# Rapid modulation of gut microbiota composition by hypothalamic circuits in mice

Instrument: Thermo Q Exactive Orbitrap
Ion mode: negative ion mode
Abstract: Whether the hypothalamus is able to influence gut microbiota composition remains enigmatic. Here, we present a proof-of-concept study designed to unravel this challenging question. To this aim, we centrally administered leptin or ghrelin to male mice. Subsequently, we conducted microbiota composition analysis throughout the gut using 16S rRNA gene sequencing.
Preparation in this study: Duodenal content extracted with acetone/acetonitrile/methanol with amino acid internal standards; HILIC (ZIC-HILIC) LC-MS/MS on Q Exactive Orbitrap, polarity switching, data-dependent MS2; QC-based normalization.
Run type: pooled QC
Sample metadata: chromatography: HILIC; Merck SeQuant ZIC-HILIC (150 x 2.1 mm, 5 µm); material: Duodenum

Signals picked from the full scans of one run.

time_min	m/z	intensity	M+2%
22.09	195.856	5.1e4	-
22.09	117.930	4.5e4	-
22.09	129.938	3.0e4	-
22.14	780.270	3.7e4	-
22.19	197.853	6.6e4	-
22.19	213.884	3.8e4	-
22.19	147.971	2.9e4	-
22.25	170.834	1.0e5	-
22.30	92.929	5.7e4	-
22.30	209.067	3.6e4	-
22.30	282.940	3.4e4	-
22.30	289.902	3.1e4	-
22.36	168.837	6.5e4	-
22.36	128.879	5.0e4	-
22.36	135.922	4.5e4	-
22.36	316.948	3.6e4	-
22.36	115.005	3.4e4	-
22.41	172.831	6.8e4	-
22.41	238.932	4.7e4	-
22.41	159.067	3.4e4	-
22.41	226.967	2.3e4	-
22.46	229.006	7.4e4	-
22.46	90.986	7.0e4	-
22.46	206.922	3.8e4	-
22.46	130.052	3.7e4	-
22.46	129.032	3.2e4	-
22.52	75.009	4.1e5	-
22.52	84.944	6.4e4	-
22.52	209.920	3.8e4	-
22.52	144.925	3.8e4	-
22.57	68.996	4.5e5	-
22.57	91.027	4.2e5	-
22.57	143.866	1.1e5	-
22.57	88.989	5.1e4	-
22.57	235.926	3.8e4	-
22.57	126.021	3.6e4	-
22.57	192.034	2.3e4	-
22.63	164.837	6.3e5	-
22.63	185.866	3.4e5	-
22.63	90.980	3.1e5	-
22.63	258.915	2.0e5	-
22.63	188.934	7.0e4	-
22.63	216.885	3.4e4	-
22.63	163.930	3.3e4	-
22.63	136.053	2.6e4	-
22.68	91.028	3.5e5	-
22.68	386.841	3.0e4	-
22.79	146.940	2.8e5	-
22.79	122.896	1.5e5	-
22.79	265.950	6.6e4	-
22.79	265.877	5.2e4	-
22.79	178.921	4.3e4	-
22.79	213.917	3.8e4	-
22.79	177.953	3.5e4	-
22.84	75.009	4.8e5	-
22.84	182.997	9.3e4	-
22.84	275.906	9.2e4	-
22.84	248.887	8.6e4	-
22.84	124.892	5.2e4	-
22.84	216.883	3.1e4	-
22.84	256.937	2.9e4	-
22.89	90.981	3.9e5	-
22.89	161.877	2.5e5	-
22.89	94.973	1.5e5	-
22.89	91.016	1.2e5	-
22.89	188.950	9.3e4	-
22.89	199.888	7.2e4	-
22.89	394.891	4.8e4	-
22.89	195.052	4.2e4	-
22.89	209.067	4.0e4	-
22.89	316.875	3.9e4	-
22.89	292.896	3.8e4	-
22.89	214.954	3.8e4	-
22.89	170.885	3.6e4	-
22.95	129.057	2.6e5	-
22.95	141.869	1.9e5	-
22.95	326.904	9.9e4	-
22.95	154.997	8.4e4	-
22.95	92.929	6.2e4	-
22.95	239.904	6.0e4	-
22.95	136.911	5.9e4	-
22.95	343.894	5.3e4	-
22.95	244.985	5.1e4	-
22.95	182.897	4.9e4	-
22.95	206.922	4.2e4	-
22.95	243.009	3.9e4	-
22.95	222.924	3.3e4	-
23.00	90.983	1.4e5	-
23.00	231.944	1.1e5	-
23.00	90.988	9.3e4	-
23.00	229.006	7.2e4	-
23.00	116.037	5.1e4	-
23.00	299.919	2.5e4	-
23.05	204.925	5.9e4	-
23.05	129.032	5.0e4	-
23.05	257.819	3.3e4	-
23.11	90.989	9.8e4	-
23.11	208.974	4.7e4	-
23.11	124.042	3.5e4	-
23.11	185.013	2.9e4	-
